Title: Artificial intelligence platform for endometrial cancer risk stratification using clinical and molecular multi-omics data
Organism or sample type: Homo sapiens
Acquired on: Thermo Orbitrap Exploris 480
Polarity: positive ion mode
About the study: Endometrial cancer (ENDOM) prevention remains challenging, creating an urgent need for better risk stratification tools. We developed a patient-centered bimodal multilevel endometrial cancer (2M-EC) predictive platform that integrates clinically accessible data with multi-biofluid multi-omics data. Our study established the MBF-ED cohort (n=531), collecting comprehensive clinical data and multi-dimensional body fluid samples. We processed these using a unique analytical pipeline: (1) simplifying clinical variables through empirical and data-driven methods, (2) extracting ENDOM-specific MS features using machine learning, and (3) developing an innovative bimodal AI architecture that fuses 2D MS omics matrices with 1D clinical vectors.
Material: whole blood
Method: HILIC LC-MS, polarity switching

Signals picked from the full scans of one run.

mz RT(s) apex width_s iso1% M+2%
125.000 166 1.6e6 15 - -
763.591 168 3.7e6 8 - -
503.410 168 2.0e6 12 - -
84.509 168 4.9e6 7 - -
84.621 168 2.5e6 3 - -
189.644 168 2.3e6 7 - -
251.201 168 1.5e6 7 - -
760.487 168 1.4e6 6 - -
521.420 169 5.3e6 9 36 -
575.467 169 2.1e6 9 37 -
403.357 169 9.0e5 6 - -
202.217 170 5.3e6 5 11 -
519.405 170 1.6e6 12 - -
81.171 170 1.2e6 5 - -
125.071 170 1.1e6 5 - -
821.735 170 1.0e6 5 - -
505.425 170 9.8e5 10 - -
391.357 170 7.0e5 7 - -
398.326 170 3.1e6 13 - -
706.538 170 2.3e6 6 - -
464.283 170 1.6e6 8 - -
129.066 170 1.3e6 39 - -
775.565 170 1.2e6 3 - -
504.413 170 1.0e6 7 - -
578.486 170 9.5e5 6 - -
263.237 170 8.9e5 5 - -
136.062 170 7.8e5 6 - -
103.131 171 8.1e5 7 - -
240.232 171 5.3e5 9 - -
112.051 172 2.1e6 6 - -
115.050 172 2.1e6 7 - -
714.065 172 1.6e6 10 - -
422.326 172 1.4e6 6 - -
437.149 172 1.1e6 4 - -
824.576 172 9.3e5 3 - -
559.471 172 8.9e5 7 - -
465.357 172 6.8e5 5 - -
281.248 172 6.2e5 3 - -
130.065 172 5.0e5 5 - -
523.434 172 4.9e5 6 - -
154.061 172 2.4e6 8 - -
277.216 172 1.7e6 5 - -
99.055 172 1.6e6 11 - -
822.563 172 1.6e6 8 - -
704.522 172 1.4e6 6 - -
333.144 172 1.0e6 6 - -
729.591 172 9.3e5 11 - -
247.093 172 9.2e5 6 - -
145.076 172 6.8e5 4 - -
174.079 172 6.0e5 10 - -
211.072 172 5.3e5 3 - -
178.072 172 5.0e5 3 - -
379.284 172 4.9e5 3 - -
727.574 172 4.8e5 7 - -
175.087 173 8.2e5 8 - -
173.071 173 7.6e5 4 - -
550.064 173 5.5e5 6 - -
331.205 174 4.2e6 7 20 -
110.035 174 2.3e6 5 - -
119.035 174 1.8e6 6 - -
800.578 174 9.9e5 5 - -
94.040 174 9.3e5 7 - -
237.149 174 7.3e5 5 - -
273.085 174 1.1e6 5 - -
444.057 174 5.0e5 7 - -
396.311 175 1.6e6 10 - -
908.742 175 8.4e5 7 - -
798.527 175 8.2e5 7 - -
181.010 175 7.9e5 7 - -
617.475 175 6.4e5 12 - -
175.002 176 1.3e6 8 - -
820.525 176 1.3e6 8 - -
561.413 176 1.1e6 13 44 -
872.076 176 8.2e5 7 - -
844.524 176 6.1e5 6 - -
615.460 176 5.8e5 9 - -
802.595 176 5.1e5 8 - -
137.040 177 5.9e6 5 - -
114.056 177 1.7e6 5 - -
821.529 178 8.1e5 8 - -
723.539 178 9.8e5 9 - -
72.045 178 8.6e5 11 - -
739.515 178 7.5e5 5 - -
555.056 178 6.5e5 12 - -
876.070 178 6.4e5 9 - -
1087.416 178 6.3e5 6 - -
703.574 179 2.1e6 15 41 -
798.567 179 1.5e6 5 - -
152.022 179 1.2e6 6 - -
249.108 179 9.4e5 6 - -
163.042 179 9.2e5 9 - -
228.122 179 6.4e5 6 - -
104.082 179 6.2e5 6 - -
99.043 180 7.6e5 6 - -
394.295 181 9.8e5 12 - -
268.104 181 7.9e5 5 - -
114.048 181 7.7e5 10 - -
372.311 182 1.8e6 11 31 -
358.295 182 1.4e6 12 - -
371.299 182 1.3e6 13 - -
169.134 182 6.9e5 7 - -
774.564 182 2.5e6 8 48 -
181.053 182 1.6e6 11 - -
673.528 182 7.4e5 9 36 -
114.099 182 7.1e5 9 - -
675.543 183 8.7e5 13 50 -
710.072 184 5.8e5 2 - -
910.074 184 4.9e5 4 - -
454.389 185 1.0e6 4 35 -
240.233 185 6.1e5 5 - -
86.071 186 4.8e6 3 - -
114.075 186 7.0e5 4 - -
268.264 186 5.7e5 7 - -
448.341 187 1.2e6 4 28 -
452.373 187 7.9e5 5 37 -
428.375 188 2.6e6 3 26 -
450.358 188 8.7e5 4 36 -
406.151 188 5.4e5 9 39 -
128.144 188 8.2e5 7 - -
141.139 190 1.2e6 5 - -
389.342 190 4.6e5 12 - -
391.357 191 6.1e5 16 - -
127.073 191 4.9e5 7 - -
572.335 192 5.4e5 4 - -
449.363 192 5.1e5 20 - -
561.487 192 4.5e5 22 - -
136.062 192 5.4e5 25 - -
398.327 193 4.3e6 4 27 -
112.051 194 1.8e6 9 - -
226.082 194 1.4e6 9 - -
240.233 194 1.3e6 6 20 -
343.296 194 9.1e5 6 21 -
472.342 194 7.5e5 5 22 -
405.373 194 6.1e5 13 29 -
476.374 194 5.3e5 4 36 -
454.389 194 2.3e6 5 30 -
379.284 195 6.3e5 9 32 -
84.081 196 2.0e6 7 - -
396.311 196 1.9e6 4 21 -
452.374 196 1.9e6 5 28 -
304.300 196 8.3e5 3 - -
523.436 196 7.7e5 14 - -
539.430 196 6.7e5 10 31 -
428.375 196 5.4e6 5 31 6
448.342 196 3.0e6 5 28 -
450.358 196 1.8e6 5 38 -
221.154 196 6.0e5 9 - -
504.413 196 5.1e5 25 - -
372.311 198 2.8e6 4 22 -
371.299 198 1.9e6 4 - -
333.144 198 7.6e5 15 - -
727.575 198 5.1e5 5 52 -
729.590 198 1.4e6 5 43 -
314.179 198 7.8e5 5 - -
414.358 199 7.1e5 5 - -
210.185 199 6.3e5 5 - -
116.107 200 2.9e6 5 - -
823.065 200 4.9e5 3 - -
422.326 201 2.9e6 6 27 -
304.300 201 1.0e6 3 - -
811.668 202 7.4e5 7 67 -
590.454 202 5.6e5 9 - -
386.327 202 5.5e5 11 - -
179.041 202 9.2e5 40 - -
271.243 202 6.2e5 5 - -
396.311 203 4.3e6 5 34 -
508.377 203 1.7e6 3 - -
226.071 203 6.4e5 5 - -
676.546 203 6.2e5 3 - -
674.532 203 4.5e5 3 - -
207.092 204 2.8e6 6 14 -
394.295 204 2.2e6 6 26 -
277.217 204 9.3e5 23 - -
126.066 204 6.6e5 8 - -
565.444 204 4.6e5 7 - -
358.295 204 3.2e6 6 23 -
338.050 204 1.3e6 28 - -
317.189 204 1.1e6 5 - -
717.061 204 7.1e5 13 - -
444.056 204 6.8e5 9 - -
981.076 204 6.2e5 7 - -
818.408 204 4.9e5 3 - -
342.044 204 4.5e5 9 - -
372.311 205 5.3e6 6 30 -
727.575 205 1.4e6 5 - -
392.279 205 1.1e6 5 - -
873.075 205 9.8e5 5 - -
524.304 205 9.1e5 5 - -
872.076 205 8.5e5 9 - -
544.285 205 5.8e5 5 - -
999.079 205 5.4e5 6 - -
251.201 205 5.0e5 5 - -
729.590 206 3.0e6 7 49 -
821.070 206 9.8e5 8 - -
875.071 206 8.4e5 9 69 -
336.053 206 7.2e5 6 - -
551.062 206 6.6e5 16 - -
121.040 206 6.6e5 13 - -
615.245 206 6.5e5 5 - -
403.357 206 5.9e5 8 - -
